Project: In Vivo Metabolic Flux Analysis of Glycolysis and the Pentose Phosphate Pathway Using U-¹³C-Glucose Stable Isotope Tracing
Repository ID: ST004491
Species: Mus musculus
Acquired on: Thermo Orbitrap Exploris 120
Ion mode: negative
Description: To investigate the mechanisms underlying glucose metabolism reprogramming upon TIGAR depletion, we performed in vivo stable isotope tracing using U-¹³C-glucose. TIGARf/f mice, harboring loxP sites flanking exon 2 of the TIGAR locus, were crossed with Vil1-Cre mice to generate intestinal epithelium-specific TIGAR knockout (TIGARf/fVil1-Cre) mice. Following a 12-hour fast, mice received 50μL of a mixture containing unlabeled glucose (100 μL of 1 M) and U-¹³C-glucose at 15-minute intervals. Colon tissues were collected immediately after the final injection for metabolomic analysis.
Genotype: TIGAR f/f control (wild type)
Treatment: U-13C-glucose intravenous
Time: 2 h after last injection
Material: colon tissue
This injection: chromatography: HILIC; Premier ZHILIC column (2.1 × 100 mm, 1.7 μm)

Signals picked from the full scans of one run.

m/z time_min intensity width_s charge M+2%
281.2377 0.36 9.5e5 1 - -
475.2619 0.36 6.6e5 1 - -
659.5249 0.36 6.6e5 1 - -
387.2518 0.36 6.2e5 6 - -
211.1340 0.36 5.7e5 2 - -
531.3327 0.36 5.0e5 1 - -
364.3304 0.36 4.3e5 1 - -
385.3112 0.36 3.5e5 1 - -
515.3380 0.36 3.3e5 1 - -
413.2673 0.36 2.9e5 1 - -
793.5026 0.36 2.2e6 3 1 -
208.0265 0.36 2.1e6 1 - -
869.5334 0.36 1.7e6 4 - -
311.2954 0.36 1.4e6 2 - -
795.5188 0.36 1.3e6 2 - -
796.5214 0.36 1.1e6 2 - -
680.5009 0.36 1.0e6 1 1 -
319.2644 0.36 9.4e5 2 - -
656.5007 0.36 8.9e5 2 - -
381.2317 0.36 8.6e5 2 - -
892.6067 0.36 4.4e5 1 - -
96.1676 0.36 4.2e5 2 - -
838.5602 0.37 1.1e6 6 - -
431.1895 0.37 1.1e6 3 - -
678.4851 0.37 6.4e5 2 - -
702.4854 0.37 5.9e5 1 - -
695.4519 0.37 5.5e5 1 - -
323.2957 0.37 3.3e5 1 - -
868.6071 0.37 1.9e6 6 1 -
866.5916 0.37 1.8e6 5 - -
297.2800 0.37 7.9e5 2 - -
363.3269 0.37 7.9e5 2 - -
353.2003 0.37 7.7e5 2 - -
223.1340 0.37 6.8e5 1 - -
114.9493 0.37 6.0e5 7 - -
409.2360 0.37 4.6e5 2 - -
112.0517 0.38 9.4e5 17 - -
745.5024 0.38 7.4e5 2 - -
381.3373 0.38 5.8e5 3 - -
205.1962 0.38 5.3e5 5 - -
155.0269 0.38 2.2e6 1 - -
864.5756 0.38 1.6e6 6 - -
293.2485 0.38 1.5e6 2 - -
405.1739 0.38 1.4e6 2 - -
769.5026 0.38 1.4e6 3 1 -
191.1805 0.38 1.1e6 3 - -
381.1738 0.38 1.0e6 3 - -
429.1735 0.38 8.8e5 2 - -
286.2620 0.38 6.5e5 2 - -
606.7300 0.38 6.5e5 3 - -
379.2254 0.38 5.4e5 2 - -
403.1581 0.38 1.9e6 3 - -
267.1138 0.38 1.7e6 2 - -
249.1497 0.38 1.6e6 2 - -
229.1962 0.38 1.4e6 2 - -
390.2683 0.38 1.4e6 3 - -
773.5325 0.38 1.3e6 2 - -
771.5176 0.38 1.1e6 2 - -
363.2517 0.38 9.6e5 5 - -
75.8086 0.38 8.8e5 3 - -
70.3124 0.38 8.3e5 2 - -
750.5451 0.38 8.2e5 3 - -
370.2785 0.38 6.8e5 4 - -
81.8087 0.38 5.4e5 4 - -
867.5937 0.39 1.5e6 3 - -
772.5271 0.39 1.2e6 3 - -
291.2330 0.39 7.7e5 3 - -
812.5444 0.39 7.0e5 4 - -
434.2370 0.39 6.8e5 3 - -
76.3125 0.39 5.8e5 3 - -
818.5916 0.39 2.1e6 5 - -
201.0710 0.39 2.0e6 3 - -
297.1531 0.39 1.9e6 3 - -
824.5812 0.39 8.9e5 4 1 -
767.5419 0.39 8.7e5 2 - -
865.5786 0.39 8.4e5 4 - -
385.2358 0.39 8.0e5 2 - -
736.5182 0.39 6.5e5 4 - -
75.8080 0.39 4.0e5 4 - -
362.2368 0.40 1.5e6 4 - -
299.2017 0.40 1.5e6 2 - -
764.5232 0.40 1.3e6 3 1 -
433.2722 0.40 1.1e6 3 - -
766.5384 0.40 9.8e5 3 - -
762.5078 0.40 9.4e5 2 - -
738.5077 0.40 8.6e5 2 - -
822.4377 0.40 6.9e5 2 - -
89.0244 0.40 6.1e5 6 - -
839.5630 0.40 5.7e5 5 - -
307.1915 0.40 1.7e6 2 - -
763.5112 0.40 8.2e5 4 - -
451.2830 0.40 8.2e5 4 - -
762.5284 0.40 5.0e5 3 - -
203.0822 0.41 1.4e6 5 - -
410.2370 0.41 1.2e6 3 - -
345.2435 0.41 1.0e6 4 - -
283.1104 0.41 8.8e5 2 - -
507.1819 0.41 7.9e5 2 - -
388.2526 0.41 1.6e6 3 - -
347.2592 0.41 1.4e6 4 - -
843.5945 0.41 1.4e6 7 1 -
814.5600 0.41 1.1e6 4 - -
815.5633 0.41 1.0e6 3 - -
208.0265 0.41 9.9e5 2 - -
265.2173 0.41 6.3e5 4 - -
819.5946 0.41 6.1e5 5 - -
344.2310 0.41 6.0e5 2 - -
437.2671 0.41 6.0e5 2 - -
159.9392 0.41 5.6e5 12 - -
259.2465 0.41 3.6e5 2 - -
437.3035 0.42 1.1e6 4 - -
386.2371 0.42 8.8e5 4 - -
322.2470 0.42 8.6e5 2 - -
323.2592 0.42 7.7e5 3 - -
73.0295 0.42 6.2e5 21 - -
285.2436 0.42 3.8e5 2 - -
249.1860 0.42 2.1e6 2 - -
144.0455 0.42 1.6e6 1 - -
790.5602 0.42 1.5e6 6 - -
423.2517 0.42 9.9e5 4 - -
300.2626 0.42 6.4e5 4 - -
237.1860 0.42 4.6e5 2 - -
454.3044 0.42 3.3e5 4 - -
739.5113 0.42 3.2e5 1 - -
168.9894 0.43 2.1e6 12 - -
239.2017 0.43 7.5e5 3 - -
379.2256 0.43 4.6e5 3 - -
559.4725 0.43 4.6e5 3 - -
437.2909 0.43 4.4e5 2 - -
343.2278 0.43 1.5e6 3 - -
213.1860 0.43 1.3e6 2 - -
195.1390 0.43 6.5e5 2 - -
239.1289 0.43 5.3e5 1 - -
181.0156 0.43 3.1e5 1 - -
377.0699 0.43 1.4e6 1 - -
317.2123 0.43 8.0e5 2 - -
337.2364 0.43 7.2e5 4 - -
307.2279 0.43 7.1e5 3 - -
327.2457 0.43 5.0e5 1 - -
101.0608 0.43 3.7e5 2 - -
820.5969 0.43 3.6e5 1 - -
151.0401 0.43 3.6e5 1 - -
447.2519 0.43 3.3e5 3 - -
631.4712 0.43 3.1e5 2 - -
223.1340 0.43 3.0e5 2 - -
424.2550 0.43 2.5e5 3 - -
293.2122 0.44 1.3e6 3 1 -
277.1809 0.44 5.3e5 3 - -
508.3043 0.44 4.7e5 2 - -
257.2121 0.44 3.9e5 3 - -
121.0295 0.44 1.6e6 1 - -
138.0197 0.44 7.8e5 2 - -
361.2376 0.44 4.5e5 5 - -
249.1531 0.45 1.5e6 2 - -
269.1313 0.45 1.4e6 2 1 -
453.3009 0.45 9.4e5 4 - -
280.1999 0.45 9.0e5 4 - -
211.1703 0.45 4.4e5 2 - -
236.9770 0.45 2.5e5 9 - -
458.2083 0.45 4.5e5 2 - -
281.2124 0.46 1.4e6 2 1 -
761.5815 0.46 9.8e5 4 1 -
197.1547 0.46 8.0e5 2 - -
243.1966 0.46 5.2e5 5 - -
277.1445 0.46 4.7e5 2 - -
255.1966 0.46 3.1e5 4 - -
375.2904 0.46 1.4e6 4 1 -
185.1547 0.46 1.1e6 2 - -
630.3413 0.46 9.1e5 4 1 -
608.3574 0.46 2.8e5 3 - -
265.0751 0.46 2.7e5 1 - -
556.3046 0.47 5.7e5 4 - -
632.3572 0.47 3.6e5 2 - -
87.0034 0.47 3.4e5 2 - -
261.1862 0.47 3.2e5 2 - -
433.3323 0.47 3.1e5 3 - -
84.9906 0.47 2.8e5 1 - -
214.0986 0.47 2.3e5 1 - -
248.1326 0.47 1.5e6 2 - -
267.1966 0.47 7.0e5 4 - -
275.1436 0.47 5.6e5 2 - -
249.1496 0.47 4.7e5 2 - -
183.0048 0.47 3.6e5 1 - -
554.2898 0.47 3.2e5 5 - -
759.5657 0.47 3.0e5 4 - -
328.2130 0.47 5.0e5 3 1 -
214.1448 0.47 4.7e5 4 - -
235.1373 0.47 4.6e5 2 - -
201.0227 0.47 4.2e5 2 - -
255.2421 0.47 2.5e5 2 - -
337.0388 0.47 2.4e5 2 - -
199.0070 0.48 1.3e6 1 - -
321.0438 0.48 7.1e5 2 - -
245.0125 0.48 4.7e5 1 - -
134.8949 0.48 2.2e6 1 - -
135.0452 0.48 6.9e5 2 - -
230.9969 0.48 5.3e5 1 - -
311.2228 0.48 5.1e5 6 - -
131.0714 0.48 2.8e5 3 - -
456.3201 0.49 8.3e5 5 1 -
636.4246 0.49 3.8e5 5 - -
241.1809 0.49 1.6e6 3 1 -
221.1547 0.49 1.2e6 2 1 -
313.2385 0.49 6.3e5 4 1 -
309.1704 0.49 6.3e5 3 - -
315.2541 0.49 5.4e5 4 1 -
183.1390 0.49 3.1e5 2 - -
507.2918 0.49 3.1e5 7 - -
260.1438 0.49 3.0e5 1 - -
220.1468 0.49 2.8e5 2 - -
634.4090 0.49 2.6e5 4 - -
813.5481 0.49 2.4e5 6 - -
236.1054 0.50 2.0e6 2 1 -
234.1170 0.50 4.3e5 2 - -
469.2959 0.50 3.3e5 4 - -
225.0076 0.50 3.3e5 2 - -
630.3775 0.50 3.0e5 5 - -
227.1653 0.50 2.8e5 3 - -
239.1653 0.50 2.1e6 2 1 -
552.2732 0.50 1.5e6 6 1 -
628.1983 0.50 8.3e5 5 - -
265.1809 0.50 5.8e5 3 - -
530.2894 0.50 5.1e5 4 1 -
165.9791 0.50 4.3e5 1 - -
485.3272 0.50 3.1e5 5 - -
627.3497 0.50 2.9e5 5 - -
652.1985 0.50 2.4e5 4 - -
640.2922 0.51 5.2e5 4 1 -
558.2924 0.51 3.0e5 3 - -
610.4099 0.51 2.8e5 2 - -
608.3937 0.51 1.4e6 5 - -
153.0194 0.51 1.2e6 1 - -
604.3627 0.51 1.1e6 5 - -
810.5292 0.51 9.5e5 6 1 -
300.1024 0.51 6.5e5 2 - -
395.1242 0.51 4.0e5 2 - -
368.1051 0.51 3.9e5 2 - -
169.1234 0.51 3.8e5 2 - -
559.3046 0.51 3.1e5 7 - -
655.1984 0.51 2.5e5 5 - -
834.5287 0.52 1.1e6 6 - -
414.2133 0.52 9.9e5 3 1 -
626.3463 0.52 6.4e5 5 - -
457.3324 0.52 5.2e5 4 - -
539.3550 0.52 4.4e5 5 - -
480.2737 0.52 4.0e5 5 - -
836.5408 0.52 3.7e5 6 - -
529.2766 0.52 1.4e6 6 1 -
859.5342 0.52 1.2e6 5 - -
506.2888 0.52 1.1e6 6 - -
883.5340 0.52 1.1e6 5 - -
557.2893 0.52 8.0e5 5 - -
269.1395 0.52 6.6e5 2 1 -
786.5291 0.52 3.8e5 5 - -
596.3934 0.52 3.7e5 4 - -
107.0502 0.52 3.7e5 1 - -
564.3671 0.52 2.5e5 6 - -
501.3222 0.52 2.4e5 5 - -
220.1013 0.52 1.7e6 2 1 -
858.5218 0.52 1.2e6 5 - -
606.3781 0.52 9.6e5 5 - -
473.3271 0.52 6.0e5 5 - -
609.3969 0.52 4.8e5 5 - -
881.5186 0.52 4.0e5 5 1 -
203.0020 0.52 3.9e5 1 - -
566.3661 0.52 3.9e5 4 - -
629.2008 0.52 3.6e5 4 - -
247.1122 0.52 3.3e5 1 - -
379.2490 0.52 3.3e5 7 1 -
534.2923 0.52 2.9e5 5 - -
215.1653 0.53 8.1e5 2 - -
509.3444 0.53 7.3e5 5 - -
585.3868 0.53 4.8e5 5 - -
884.5375 0.53 6.7e5 5 - -
556.3265 0.53 5.4e5 14 - -
291.0544 0.53 4.5e5 1 - -
888.5682 0.53 4.5e5 5 - -
557.3194 0.53 3.6e5 3 - -
497.2885 0.53 3.0e5 4 - -
857.5184 0.54 2.0e6 4 - -
531.2728 0.54 1.5e6 4 1 -
565.3621 0.54 1.2e6 5 - -
563.3467 0.54 6.2e5 5 1 -
409.2360 0.54 5.7e5 15 - -
530.3018 0.54 4.6e5 16 - -
607.3815 0.54 4.5e5 5 - -
584.3579 0.54 3.5e5 4 - -
539.3369 0.54 2.5e5 3 - -
568.3620 0.54 2.2e6 5 1 8
213.1496 0.54 2.1e6 1 1 -
584.3841 0.54 2.1e6 5 - -
136.8917 0.54 1.2e6 6 - -
538.3514 0.54 1.0e6 5 - -
533.2887 0.54 9.0e5 4 - -
511.3043 0.54 7.6e5 4 1 -
297.1344 0.54 7.4e5 2 - -
833.5182 0.54 6.4e5 4 - -
860.5377 0.54 5.4e5 5 1 -
135.8948 0.54 5.0e5 5 - -
256.1918 0.54 2.6e5 3 - -
211.1340 0.54 2.6e5 2 - -
486.2829 0.55 1.5e6 3 1 18
612.2609 0.55 8.6e5 17 - -
835.5331 0.55 7.5e5 6 - -
481.2573 0.55 7.2e5 2 1 -
277.1228 0.55 6.8e5 1 - -
275.0231 0.55 6.7e5 1 - -
566.3827 0.55 6.4e5 4 1 -
583.1982 0.55 4.7e5 4 1 -
566.3460 0.55 4.3e5 4 - -
285.2072 0.55 3.8e5 2 - -
489.2927 0.55 3.6e5 2 - -
807.5027 0.55 3.4e5 3 - -
505.2573 0.55 2.8e5 3 - -
237.0802 0.55 2.6e5 6 - -
488.3145 0.55 2.6e5 2 - -
1049.6781 0.55 4.1e5 3 - -
605.3659 0.55 3.9e5 5 - -
494.3253 0.55 3.7e5 4 - -
270.2075 0.55 3.0e5 2 - -
561.3311 0.55 2.8e5 4 - -
405.1433 0.55 2.5e5 2 - -
143.1078 0.56 2.2e6 1 - -
253.1445 0.56 1.9e6 1 1 -
360.1962 0.56 9.4e5 1 - -
202.0543 0.56 8.4e5 1 - -
233.0965 0.56 7.9e5 1 - -
301.1228 0.56 7.6e5 1 - -
129.0193 0.56 7.3e5 2 - -
335.2229 0.56 7.1e5 6 1 -
369.2141 0.56 6.2e5 2 - -
199.1340 0.56 5.6e5 2 - -
450.2992 0.56 5.5e5 2 - -
534.3565 0.56 4.9e5 2 - -
492.3095 0.56 4.4e5 2 - -
99.0087 0.56 3.9e5 2 - -
564.2399 0.56 3.4e5 2 - -
360.1484 0.56 3.2e5 1 - -
138.5876 0.56 2.9e5 2 - -
293.0158 0.56 2.8e5 1 - -
959.6447 0.56 2.7e5 2 - -
333.1855 0.56 2.3e5 1 - -
93.0345 0.56 2.2e6 1 - -
536.2086 0.56 2.2e6 2 1 -
524.2784 0.56 2.2e6 2 1 -
460.2833 0.56 1.7e6 2 1 -
562.2243 0.56 1.5e6 2 1 -
502.2940 0.56 1.5e6 2 1 -
329.2334 0.56 1.4e6 2 1 -
466.2940 0.56 1.4e6 2 1 -
233.1183 0.56 1.3e6 1 - -
540.3669 0.56 1.0e6 2 1 -
975.6410 0.56 1.0e6 2 1 -
274.1119 0.56 8.5e5 2 - -
201.1132 0.56 6.8e5 1 - -
532.3411 0.56 6.4e5 2 - -
931.6156 0.56 5.7e5 2 - -
957.6309 0.56 5.2e5 1 1 -
947.6102 0.56 5.1e5 1 - -
600.2032 0.56 4.6e5 2 1 -
79.9573 0.56 4.5e5 1 - -
624.2041 0.56 3.7e5 1 - -
251.1289 0.56 3.6e5 2 - -
1001.6567 0.56 3.6e5 1 - -
788.5085 0.56 3.6e5 2 - -
576.2037 0.56 3.5e5 2 - -
453.1585 0.56 3.2e5 2 - -
287.2228 0.56 3.0e5 3 - -
173.9908 0.56 2.5e5 1 - -
449.2909 0.56 2.5e5 1 - -
814.5244 0.56 2.4e5 2 - -
846.5501 0.56 2.4e5 2 - -
221.0819 0.57 2.2e6 1 - -
471.3116 0.57 1.8e6 2 1 -
451.1430 0.57 1.8e6 2 1 -
552.2037 0.57 1.7e6 2 1 -
450.2069 0.57 1.0e6 1 - -
973.6259 0.57 8.8e5 2 1 -
203.0824 0.57 8.6e5 1 - -
271.2067 0.57 8.2e5 1 - -
349.2383 0.57 7.9e5 1 - -
165.0921 0.57 7.3e5 1 - -
422.2677 0.57 6.4e5 2 - -
189.1285 0.57 6.3e5 1 - -
177.0921 0.57 6.2e5 1 - -
201.0710 0.57 5.8e5 2 - -
832.5344 0.57 4.8e5 1 1 -
830.5191 0.57 4.3e5 1 - -
526.2949 0.57 4.3e5 3 1 -
551.2548 0.57 4.2e5 2 - -
434.2678 0.57 3.2e5 2 - -
387.2539 0.57 3.2e5 2 - -
185.1183 0.57 3.2e5 2 - -
731.3070 0.57 3.1e5 15 - -
550.1878 0.57 3.0e5 2 - -
730.3083 0.57 3.0e5 16 - -
466.3303 0.57 3.0e5 3 - -
317.2123 0.57 2.8e5 2 - -
598.3724 0.57 2.8e5 2 - -
344.2078 0.57 2.7e5 2 - -
